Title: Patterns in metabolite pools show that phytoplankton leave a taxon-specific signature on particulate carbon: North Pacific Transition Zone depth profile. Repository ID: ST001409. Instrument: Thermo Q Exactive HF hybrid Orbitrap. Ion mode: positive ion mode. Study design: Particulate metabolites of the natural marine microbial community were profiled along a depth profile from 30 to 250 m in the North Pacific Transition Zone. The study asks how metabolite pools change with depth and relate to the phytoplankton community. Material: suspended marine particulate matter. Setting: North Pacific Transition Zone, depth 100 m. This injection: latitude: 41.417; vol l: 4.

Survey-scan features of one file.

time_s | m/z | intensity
105 | 435.311 | 3.4e4
105 | 178.986 | 3.0e4
105 | 256.155 | 2.7e4
105 | 381.238 | 2.5e4
106 | 419.317 | 9.4e4
106 | 211.097 | 7.2e4
106 | 161.096 | 4.5e4
106 | 283.282 | 4.5e4
106 | 274.274 | 4.2e4
106 | 153.091 | 3.8e4
106 | 151.112 | 3.3e4
106 | 227.545 | 2.9e4
107 | 205.122 | 5.0e4
107 | 403.594 | 4.6e4
107 | 220.133 | 4.3e4
107 | 240.142 | 4.2e4
107 | 244.119 | 3.9e4
107 | 105.066 | 3.8e4
107 | 186.149 | 3.5e4
107 | 147.092 | 2.3e4
108 | 433.296 | 3.5e4
108 | 314.160 | 2.8e4
109 | 109.102 | 8.1e4
109 | 223.133 | 4.3e4
109 | 197.117 | 3.5e4
109 | 246.170 | 3.5e4
109 | 136.112 | 3.4e4
109 | 120.081 | 2.5e4
110 | 318.191 | 5.6e4
110 | 520.333 | 3.5e4
110 | 368.822 | 2.9e4
110 | 145.097 | 2.7e4
111 | 172.133 | 1.2e5
111 | 403.322 | 8.0e4
111 | 476.307 | 6.7e4
111 | 551.129 | 3.0e4
111 | 329.216 | 2.8e4
112 | 231.143 | 3.7e4
113 | 156.138 | 3.4e4
113 | 318.170 | 3.1e4
113 | 193.144 | 9.8e4
113 | 222.149 | 5.0e4
113 | 107.050 | 3.8e4
113 | 158.097 | 3.0e4
113 | 121.076 | 2.5e4
114 | 207.059 | 8.1e4
114 | 210.170 | 5.0e4
114 | 302.223 | 3.9e4
114 | 117.091 | 3.5e4
114 | 113.084 | 2.8e4
114 | 201.113 | 2.6e4
115 | 165.077 | 3.6e4
115 | 353.352 | 2.6e4
116 | 327.201 | 8.8e4
116 | 191.031 | 6.5e4
116 | 196.133 | 4.6e4
116 | 242.284 | 3.4e4
116 | 147.092 | 3.1e4
117 | 82.053 | 6.6e4
117 | 262.144 | 6.0e4
117 | 114.111 | 3.4e4
117 | 316.175 | 2.9e4
118 | 285.030 | 3.5e4
118 | 313.143 | 3.2e4
118 | 373.093 | 3.2e4
118 | 229.191 | 2.4e4
119 | 255.120 | 4.5e4
119 | 147.931 | 3.7e4
119 | 114.128 | 3.7e4
119 | 100.059 | 3.0e4
119 | 406.203 | 3.0e4
119 | 73.077 | 2.9e4
119 | 249.123 | 2.5e4
119 | 214.144 | 2.3e4
120 | 281.888 | 7.4e4
120 | 278.196 | 5.2e4
120 | 124.039 | 4.8e4
120 | 149.931 | 4.2e4
120 | 283.165 | 4.0e4
120 | 185.117 | 3.9e4
120 | 139.988 | 3.7e4
120 | 213.113 | 3.4e4
120 | 488.843 | 3.4e4
120 | 203.129 | 3.0e4
120 | 106.053 | 2.8e4
120 | 314.196 | 2.8e4
120 | 215.129 | 2.7e4
121 | 143.107 | 6.0e4
121 | 177.077 | 3.4e4
121 | 368.822 | 3.4e4
121 | 328.232 | 3.3e4
121 | 259.148 | 3.0e4
121 | 125.096 | 2.9e4
121 | 234.134 | 2.8e4
122 | 289.249 | 1.2e5
122 | 312.129 | 8.6e4
122 | 107.086 | 4.5e4
122 | 130.065 | 3.1e4
122 | 168.088 | 2.5e4
123 | 166.134 | 1.0e5
123 | 167.107 | 7.1e4
123 | 177.113 | 6.1e4
124 | 180.102 | 8.7e4
124 | 178.986 | 3.3e4
124 | 161.082 | 2.8e4
124 | 327.337 | 2.7e4
125 | 358.163 | 3.4e4
125 | 164.093 | 3.3e4
125 | 188.128 | 3.0e4
126 | 135.092 | 3.4e4
126 | 100.051 | 3.0e4
127 | 260.150 | 3.2e4
127 | 180.159 | 3.1e4
128 | 326.844 | 1.6e5
128 | 117.102 | 5.4e4
128 | 234.912 | 3.9e4
128 | 332.186 | 3.6e4
128 | 356.937 | 3.3e4
128 | 236.910 | 3.3e4
128 | 114.128 | 3.1e4
128 | 209.103 | 3.1e4
128 | 216.086 | 2.6e4
129 | 442.869 | 1.3e5
129 | 210.087 | 1.1e5
129 | 115.095 | 8.4e4
129 | 286.165 | 4.6e4
129 | 100.040 | 4.4e4
129 | 447.161 | 4.1e4
129 | 253.191 | 4.1e4
129 | 160.133 | 4.0e4
129 | 302.139 | 4.0e4
129 | 253.059 | 3.7e4
129 | 506.039 | 3.7e4
129 | 414.989 | 3.5e4
129 | 331.202 | 3.5e4
129 | 214.127 | 3.2e4
129 | 402.137 | 3.2e4
130 | 453.343 | 6.3e4
130 | 240.180 | 5.0e4
130 | 89.060 | 4.0e4
130 | 173.092 | 3.9e4
130 | 194.093 | 3.8e4
130 | 242.284 | 3.0e4
131 | 133.086 | 6.6e4
131 | 145.076 | 5.5e4
131 | 100.059 | 3.9e4
131 | 288.207 | 3.5e4
131 | 147.055 | 2.4e4
132 | 135.097 | 1.1e5
132 | 138.103 | 8.1e4
132 | 212.164 | 6.3e4
132 | 230.175 | 4.7e4
133 | 155.107 | 9.6e4
133 | 127.075 | 6.5e4
133 | 370.222 | 4.1e4
134 | 222.053 | 1.2e5
134 | 226.084 | 7.1e4
134 | 172.097 | 6.3e4
134 | 244.264 | 5.2e4
134 | 458.883 | 4.8e4
134 | 174.103 | 3.7e4
134 | 120.089 | 5.1e4
134 | 143.154 | 3.6e4
134 | 111.081 | 3.2e4
135 | 362.254 | 1.2e5
135 | 126.091 | 9.9e4
135 | 359.965 | 4.6e4
135 | 324.077 | 4.0e4
135 | 286.212 | 3.9e4
136 | 117.070 | 9.4e4
136 | 121.065 | 7.6e4
136 | 238.915 | 3.9e4
136 | 206.129 | 3.2e4
136 | 353.352 | 3.1e4
137 | 138.103 | 1.1e5
137 | 164.082 | 8.3e4
137 | 135.081 | 6.9e4
137 | 120.081 | 6.8e4
137 | 129.070 | 6.7e4
137 | 209.129 | 4.7e4
137 | 323.146 | 4.7e4
137 | 208.108 | 4.1e4
138 | 89.060 | 1.3e5
138 | 189.113 | 1.2e5
138 | 181.108 | 1.0e5
138 | 346.223 | 8.7e4
138 | 180.113 | 8.3e4
138 | 175.098 | 7.4e4
138 | 141.102 | 7.3e4
138 | 98.061 | 6.9e4
138 | 166.086 | 6.4e4
138 | 204.124 | 6.0e4
138 | 216.124 | 5.8e4
138 | 149.071 | 5.7e4
138 | 242.284 | 5.3e4
138 | 174.113 | 5.2e4
138 | 242.139 | 5.2e4
138 | 195.113 | 5.1e4
138 | 191.118 | 4.7e4
138 | 97.065 | 4.7e4
